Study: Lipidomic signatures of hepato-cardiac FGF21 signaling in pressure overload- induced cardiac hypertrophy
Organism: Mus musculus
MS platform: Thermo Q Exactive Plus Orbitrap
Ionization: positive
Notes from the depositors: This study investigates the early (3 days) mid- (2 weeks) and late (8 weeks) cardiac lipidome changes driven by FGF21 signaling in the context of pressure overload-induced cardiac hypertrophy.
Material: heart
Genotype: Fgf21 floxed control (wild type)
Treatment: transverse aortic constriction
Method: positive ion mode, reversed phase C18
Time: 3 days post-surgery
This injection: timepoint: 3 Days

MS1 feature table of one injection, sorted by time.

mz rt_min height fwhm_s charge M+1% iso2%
234.097 9.71 6.9e4 28 - - -
537.535 9.72 6.1e5 62 - - -
792.588 9.72 3.9e5 19 1 64 -
238.227 9.72 1.4e5 251 - - -
564.535 9.72 1.3e5 8 - - -
531.900 9.72 1.2e5 12 2 95 -
737.579 9.72 8.6e4 13 - - -
546.524 9.72 8.5e4 8 - - -
791.612 9.73 1.4e5 21 - - -
194.374 9.73 9.3e4 8 - - -
1062.791 9.73 8.9e4 9 - - -
703.575 9.73 7.4e4 11 - - -
769.253 9.73 6.5e4 5 - - -
476.306 9.73 6.1e4 40 - - -
408.368 9.73 6.1e4 63 - - -
855.658 9.75 1.4e6 10 1 57 14
184.073 9.75 1.2e6 8 - - -
790.573 9.75 4.3e5 18 - - -
627.506 9.75 2.4e5 5 1 40 22
341.304 9.75 1.5e5 17 - - -
798.598 9.75 1.2e5 18 - - -
825.470 9.75 1.1e5 20 - - -
827.609 9.75 1.1e5 13 - - -
824.472 9.75 7.8e4 16 - - -
158.096 9.75 6.8e4 13 - - -
236.164 9.75 6.8e4 18 - - -
380.336 9.75 6.1e4 40 - - -
869.673 9.76 8.0e5 12 1 55 20
784.584 9.76 4.6e5 15 1 57 -
830.568 9.76 2.3e5 18 1 41 -
855.639 9.76 1.9e5 10 1 39 -
631.566 9.76 1.2e5 9 1 44 -
838.604 9.76 1.2e5 12 - - -
638.608 9.76 1.2e5 11 - - -
827.626 9.76 9.5e4 9 - - -
883.688 9.76 8.9e4 11 - - -
884.692 9.76 8.0e4 6 - - -
767.853 9.76 7.3e4 6 - - -
659.545 9.76 7.3e4 9 - - -
336.201 9.76 7.0e4 9 - - -
835.587 9.78 7.5e5 18 - - -
764.561 9.78 4.8e5 8 1 43 -
538.539 9.78 2.4e5 30 - - -
776.617 9.78 1.4e5 9 - - -
771.618 9.78 1.2e5 6 - - -
175.123 9.78 1.2e5 280 - - -
192.263 9.78 1.1e5 8 - - -
875.635 9.78 1.1e5 13 - - -
783.635 9.78 1.1e5 11 - - -
297.242 9.78 8.9e4 260 - - -
274.164 9.78 8.7e4 333 - - -
908.674 9.78 8.4e4 14 - - -
603.534 9.78 7.7e4 11 - - -
778.564 9.80 1.8e5 12 - - -
860.614 9.80 9.8e4 15 - - -
461.272 9.80 7.5e4 13 - - -
181.122 9.80 6.8e4 206 - - -
184.169 9.80 6.4e4 67 - - -
806.510 9.81 2.4e5 13 - - -
841.641 9.81 1.2e5 14 - - -
1486.120 9.81 1.2e5 10 1 103 -
1283.818 9.81 1.1e5 7 - - -
774.544 9.81 9.3e4 20 1 77 -
246.242 9.81 6.7e4 27 - - -
771.638 9.82 8.4e5 12 1 48 16
906.669 9.82 4.4e5 15 1 55 -
777.646 9.82 2.8e5 11 1 47 -
874.632 9.82 2.1e5 11 - - -
826.606 9.82 1.7e5 14 - - -
606.671 9.82 1.4e5 21 - - -
844.636 9.82 1.0e5 12 - - -
724.534 9.82 8.8e4 23 - - -
883.652 9.82 8.0e4 4 - - -
164.107 9.82 6.2e4 40 - - -
771.620 9.84 1.2e5 5 - - -
165.091 9.84 6.6e4 37 - - -
167.106 9.84 6.5e4 51 - - -
791.577 9.85 2.2e5 30 - - -
807.512 9.85 1.3e5 15 - - -
288.180 9.85 6.7e4 208 - - -
162.076 9.86 1.9e5 239 - - -
653.551 9.86 1.4e5 10 1 57 -
894.663 9.86 6.1e4 5 - - -
892.654 9.88 2.4e5 15 - - -
668.619 9.88 1.9e5 11 1 44 -
895.690 9.88 1.1e5 8 - - -
758.606 9.88 1.1e5 17 - - -
436.342 9.88 7.0e4 22 - - -
286.237 9.88 6.3e4 11 - - -
540.535 9.90 1.4e5 12 1 48 -
358.222 9.90 6.5e4 25 - - -
881.673 9.93 1.2e5 12 1 59 -
606.420 9.93 8.3e4 9 - - -
386.253 9.93 7.2e4 20 - - -
751.596 9.93 6.2e4 13 - - -
870.598 9.94 3.2e5 16 1 59 -
582.593 9.94 1.3e5 40 1 42 -
767.604 9.94 1.3e5 12 - - -
663.575 9.94 1.1e5 10 - - -
568.063 9.94 7.5e4 18 - - -
